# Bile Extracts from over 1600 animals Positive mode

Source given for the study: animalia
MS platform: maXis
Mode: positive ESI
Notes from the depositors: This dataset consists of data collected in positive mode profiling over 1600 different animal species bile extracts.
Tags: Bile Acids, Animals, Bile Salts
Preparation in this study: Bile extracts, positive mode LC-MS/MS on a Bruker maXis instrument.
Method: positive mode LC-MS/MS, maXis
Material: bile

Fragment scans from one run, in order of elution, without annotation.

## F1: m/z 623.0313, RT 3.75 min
mid: 541.011, 413.978
high: 477.991, 558.017, 475.995, 455.990, 393.972, 415.971
top: 540.005, 623.034

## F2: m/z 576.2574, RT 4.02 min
mid: 522.232, 163.138, 501.321, 295.049, 184.990, 282.135, 359.265, 163.081
top: 576.259

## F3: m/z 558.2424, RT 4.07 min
low: 154.071, 336.234
mid: 169.081, 522.207, 556.258, 201.120, 229.077, 252.157, 435.155
top: 558.242

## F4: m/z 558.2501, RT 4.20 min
mid: 169.078, 556.295, 230.990, 296.242, 102.052, 202.119
top: 558.250

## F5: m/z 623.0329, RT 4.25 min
mid: 415.973, 541.008
high: 477.988, 558.018, 393.970, 475.991, 455.986, 413.975
top: 540.007, 623.033

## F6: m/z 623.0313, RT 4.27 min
mid: 331.952
high: 477.989, 558.018, 393.972, 475.990, 455.985, 413.979, 415.972
top: 540.006, 623.035

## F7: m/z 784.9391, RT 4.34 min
mid: 480.283
high: 463.273, 516.294, 539.281, 337.254, 520.272, 208.063, 498.286
top: 538.283, 462.263

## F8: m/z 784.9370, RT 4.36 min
mid: 480.262
high: 463.266, 516.297, 208.063, 539.287, 520.272, 337.259, 498.288
top: 538.280, 462.264

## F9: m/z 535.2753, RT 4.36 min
high: 337.248, 520.270, 463.273
top: 148.005, 484.250, 462.265, 413.260, 208.065, 502.261, 431.275

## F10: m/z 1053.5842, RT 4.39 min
mid: 413.270, 540.287, 502.245, 516.293, 148.009, 462.236
high: 539.286, 560.270, 520.261
top: 538.280

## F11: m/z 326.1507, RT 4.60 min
mid: 251.047, 186.075, 167.065, 280.147, 228.101, 233.046, 152.064, 229.104
high: 213.067
top: 185.071

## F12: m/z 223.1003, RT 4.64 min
high: 190.986, 209.013, 208.050, 126.964, 131.975, 135.043, 219.879, 155.980
top: 207.036

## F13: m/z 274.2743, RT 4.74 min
mid: 257.266, 139.077, 106.091, 196.140, 102.097, 107.091, 167.146, 188.969
high: 256.265
top: 274.277

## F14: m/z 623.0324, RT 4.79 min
mid: 541.010, 415.967
high: 477.990, 558.018, 393.969, 455.989, 475.995, 413.975
top: 540.006, 623.033

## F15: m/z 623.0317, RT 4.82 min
mid: 541.008, 415.972
high: 477.988, 558.015, 393.971, 475.993, 455.988, 413.975
top: 540.007, 623.032

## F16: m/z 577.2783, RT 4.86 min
mid: 437.307, 562.320, 575.265
high: 544.292, 504.313, 142.942, 538.248
top: 577.279, 148.005, 526.299

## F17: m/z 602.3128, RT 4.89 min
top: 600.308, 176.133, 544.270, 566.242, 201.158, 378.244, 568.276, 544.047

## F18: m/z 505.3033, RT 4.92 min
mid: 170.086, 109.102, 257.231, 131.092, 201.137, 297.005, 392.170, 132.080
high: 505.296
top: 169.078

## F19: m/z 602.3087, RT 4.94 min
low: 95.085, 507.311, 371.023, 196.072
mid: 600.290, 544.250, 381.322, 201.142, 215.181
top: 602.310

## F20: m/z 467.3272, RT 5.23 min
mid: 169.040, 268.139, 262.905, 401.239, 323.123
high: 467.326, 465.310, 170.078
top: 169.077

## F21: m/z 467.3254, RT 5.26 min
mid: 170.074
high: 467.323
top: 169.077

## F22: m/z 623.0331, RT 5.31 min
mid: 415.975, 413.972, 541.012
high: 558.019, 477.992, 393.971, 475.995, 455.986
top: 540.007, 623.033

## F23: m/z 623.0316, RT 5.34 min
mid: 413.977, 331.954
high: 477.989, 558.018, 393.968, 475.992, 455.985, 415.972
top: 540.004, 623.034

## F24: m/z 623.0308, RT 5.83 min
mid: 331.954
high: 477.992, 558.015, 455.987, 393.967, 475.993, 413.976, 415.969
top: 540.005, 623.034

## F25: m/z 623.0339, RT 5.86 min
mid: 541.006
high: 477.989, 558.016, 475.992, 455.985, 393.969, 415.976, 413.976
top: 540.007, 623.032

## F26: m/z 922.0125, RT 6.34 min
mid: 697.467, 644.013, 104.109, 386.012, 841.261
high: 922.009, 302.140
top: 301.140

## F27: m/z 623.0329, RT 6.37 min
mid: 331.953
high: 477.987, 558.018, 475.990, 455.985, 415.974, 413.975, 393.972
top: 540.008, 623.030

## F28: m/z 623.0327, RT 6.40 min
mid: 415.970
high: 477.990, 558.018, 475.994, 455.984, 393.970, 541.010, 413.973
top: 540.006, 623.032

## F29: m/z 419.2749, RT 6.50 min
low: 139.070, 144.029, 273.219, 166.035, 173.095, 358.216
mid: 293.136, 146.989, 180.056
top: 419.274

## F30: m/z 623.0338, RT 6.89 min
mid: 541.000
high: 558.017, 477.986, 455.990, 393.972, 475.997, 413.977, 415.958
top: 540.006, 623.033
